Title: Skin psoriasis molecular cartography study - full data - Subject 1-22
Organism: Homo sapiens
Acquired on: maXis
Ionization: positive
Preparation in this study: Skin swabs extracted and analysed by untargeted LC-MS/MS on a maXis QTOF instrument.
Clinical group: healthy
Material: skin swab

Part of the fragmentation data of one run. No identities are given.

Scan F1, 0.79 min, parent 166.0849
50-100%: 166.087	120.079 | 10-50%: 162.002	84.959	143.999 | 0-10%: 121.082	149.057	125.991	131.050

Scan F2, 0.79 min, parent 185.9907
50-100%: 181.956	143.965	117.979 | 10-50%: 181.988	153.949	140.997	128.952	119.951	119.976	145.927	141.067	118.986	140.075

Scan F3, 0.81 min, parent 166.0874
50-100%: 166.084	120.079 | 10-50%: 162.005	95.086	84.960	143.994	120.058

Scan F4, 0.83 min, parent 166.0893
50-100%: 166.086	120.080 | 10-50%: 121.086	162.007	125.985	124.088	93.067 | 0-10%: 84.952	143.997

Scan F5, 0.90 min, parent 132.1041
50-100%: 122.020	86.097 | 10-50%: 88.015

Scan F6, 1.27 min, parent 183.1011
50-100%: 183.098 | 10-50%: 131.975	159.969	177.985	141.957	89.939	142.955 | 0-10%: 137.058	108.956	113.988	155.066	97.971	160.967	125.019

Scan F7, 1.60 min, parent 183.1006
50-100%: 183.097 | 10-50%: 159.968	141.956 | 0-10%: 177.972	97.067	125.986	97.971	126.060	155.078	181.082

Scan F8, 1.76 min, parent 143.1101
50-100%: 143.107 | 10-50%: 125.098	84.960 | 0-10%: 113.969	107.083	97.100

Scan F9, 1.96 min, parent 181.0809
50-100%: 181.084 | 10-50%: 157.974	113.959	159.972

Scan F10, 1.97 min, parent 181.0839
50-100%: 181.081 | 0-10%: 178.063	159.968	137.096	117.091

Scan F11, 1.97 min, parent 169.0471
50-100%: 169.051 | 10-50%: 141.058	151.096	109.101	109.031	165.007

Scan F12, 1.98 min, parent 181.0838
50-100%: 181.084 | 10-50%: 157.975 | 0-10%: 139.986	165.092

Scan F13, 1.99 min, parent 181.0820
50-100%: 181.084 | 10-50%: 159.969 | 0-10%: 99.040	154.994	107.048	95.040	169.060	84.961	177.979	97.060	141.950	177.085

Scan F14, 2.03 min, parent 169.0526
50-100%: 169.052 | 10-50%: 141.056	139.114	147.984	151.005

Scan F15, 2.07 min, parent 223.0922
50-100%: 223.091 | 10-50%: 150.969 | 0-10%: 187.096	189.055	200.970	159.969

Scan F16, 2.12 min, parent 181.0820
50-100%: 181.084 | 10-50%: 107.099	97.065	124.087	159.965 | 0-10%: 177.978	141.954	135.082	131.969	108.997

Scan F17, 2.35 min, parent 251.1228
50-100%: 251.124 | 0-10%: 217.109	101.061	223.090	196.006	235.081	249.144	117.067	215.094	230.916	230.139

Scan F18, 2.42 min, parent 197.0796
50-100%: 197.079 | 10-50%: 125.057	132.966 | 0-10%: 151.036	177.091	151.109	150.129	158.001	181.087	179.071	127.038	178.051	123.040	149.059	180.140	180.120	180.208

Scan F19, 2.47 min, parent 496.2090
50-100%: 185.078 | 10-50%: 281.101	209.077	317.126	227.082	133.047	355.221 | 0-10%: 98.030	186.084	303.039	343.069	311.154	449.250	366.988	378.114	345.122	183.065	403.090	309.123	315.087	241.066	281.134	282.096	219.062	407.013	295.196	311.181	182.057	318.124	337.051	229.090	263.094	293.097	178.058	203.073	283.146

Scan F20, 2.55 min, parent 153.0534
50-100%: 153.057 | 10-50%: 95.048	151.056 | 0-10%: 125.060	93.032	107.082

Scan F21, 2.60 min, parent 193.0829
50-100%: 193.082 | 10-50%: 179.067

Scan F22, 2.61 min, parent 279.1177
50-100%: 279.121 | 10-50%: 257.072	254.950	151.105 | 0-10%: 273.024

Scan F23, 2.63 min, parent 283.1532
50-100%: 281.135	265.140 | 10-50%: 265.259	89.052	182.113	267.041	267.144	177.055	243.102	191.178	201.122	187.111	243.224	261.062	223.091

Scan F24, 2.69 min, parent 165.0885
50-100%: 165.089 | 0-10%: 136.087

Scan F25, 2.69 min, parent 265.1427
50-100%: 265.140 | 10-50%: 242.091	182.127 | 0-10%: 155.109	207.097	198.024	249.149	193.784

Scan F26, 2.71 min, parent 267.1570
50-100%: 267.156 | 10-50%: 147.118	139.041	227.067	127.072 | 0-10%: 231.152	209.041	233.119	247.082	232.142	209.135	181.123	165.033	139.137	217.083

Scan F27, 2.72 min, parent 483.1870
50-100%: 483.183 | 10-50%: 481.264	137.061 | 0-10%: 397.241	207.077	370.129	251.082	297.126	265.087	268.150	191.033	243.155	289.042	481.199	393.072	261.071	316.129	413.131	420.984	255.135	313.080	280.187	275.075	339.024	223.899	239.122	169.090	205.061	340.703	427.022	271.096	417.703	304.079	459.033	479.701	474.276

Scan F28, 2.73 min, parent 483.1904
50-100%: 483.185	481.262 | 10-50%: 283.149	315.124	481.379	333.097	285.119	176.035	138.061 | 0-10%: 239.070	309.108	411.129	137.055	241.110	434.179	257.072	445.223	467.261	331.230	121.060	231.030	184.033	239.116	449.113	333.050	451.162	481.121	238.050

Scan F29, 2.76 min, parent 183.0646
50-100%: 183.067 | 10-50%: 155.072	123.044	159.968 | 0-10%: 155.045	124.043	97.972	166.162	167.110	165.095	140.040	170.058	146.104	137.068	173.088	131.970	139.038	177.971

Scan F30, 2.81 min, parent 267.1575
50-100%: 267.156 | 10-50%: 249.113	249.146	219.106 | 0-10%: 250.110	149.099	251.166	187.075	220.104	203.071	251.116	231.127	129.085	244.053	161.057	189.086	123.118	171.089	231.088	190.055	223.099	251.091	192.076	208.075	245.039	221.153	234.089	246.960	207.054	131.084	252.131

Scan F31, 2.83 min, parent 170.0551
50-100%: 170.056 | 10-50%: 142.125	114.964

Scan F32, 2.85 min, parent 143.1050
50-100%: 125.094 | 10-50%: 143.105	101.073	107.082	97.093	122.059	131.971

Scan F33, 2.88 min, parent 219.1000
50-100%: 219.104 | 10-50%: 159.078	201.086	132.089	189.093	129.072	153.056	165.067	201.143	192.125	163.077 | 0-10%: 187.087

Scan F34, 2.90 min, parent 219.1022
50-100%: 219.098 | 10-50%: 189.090	161.053	190.090	160.046	174.067	201.085	201.113 | 0-10%: 174.108	203.030

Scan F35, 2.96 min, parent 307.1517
50-100%: 307.156 | 10-50%: 305.133	265.042	91.034	115.078	155.113	125.031	289.140 | 0-10%: 169.068	181.191

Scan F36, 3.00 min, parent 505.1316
50-100%: 505.131 | 10-50%: 209.152 | 0-10%: 237.082	301.968	181.050	137.064	315.091	333.100	247.101	184.074	503.181	289.097	322.097	275.113	439.330	220.040	191.137	109.023	179.000	283.143	442.147	200.078	352.056	365.107	293.310	287.299	417.154	500.744	219.239	374.316

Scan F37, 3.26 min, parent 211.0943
50-100%: 211.097 | 10-50%: 175.145	195.122	119.087	177.092	139.114	194.124 | 0-10%: 168.082	137.103	146.031	193.151	135.115	176.161	107.042	193.122	159.018

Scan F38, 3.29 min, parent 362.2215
50-100%: 177.114	133.090 | 10-50%: 309.197	125.094	275.146	263.069	329.089	89.055	185.094	131.069	165.089	293.190	221.140	226.068	239.148	121.067	161.066	343.225	159.121	133.070	327.193	269.072	263.013 | 0-10%: 259.154	135.107

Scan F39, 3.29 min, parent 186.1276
50-100%: 163.117 | 10-50%: 145.935	181.127	158.998	182.125 | 0-10%: 141.088

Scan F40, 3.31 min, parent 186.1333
50-100%: 163.116	186.132	181.122	127.093 | 10-50%: 169.088	164.117	117.072	167.105	164.904	94.073	145.106	143.033 | 0-10%: 176.022	167.834	181.193	167.139	167.985
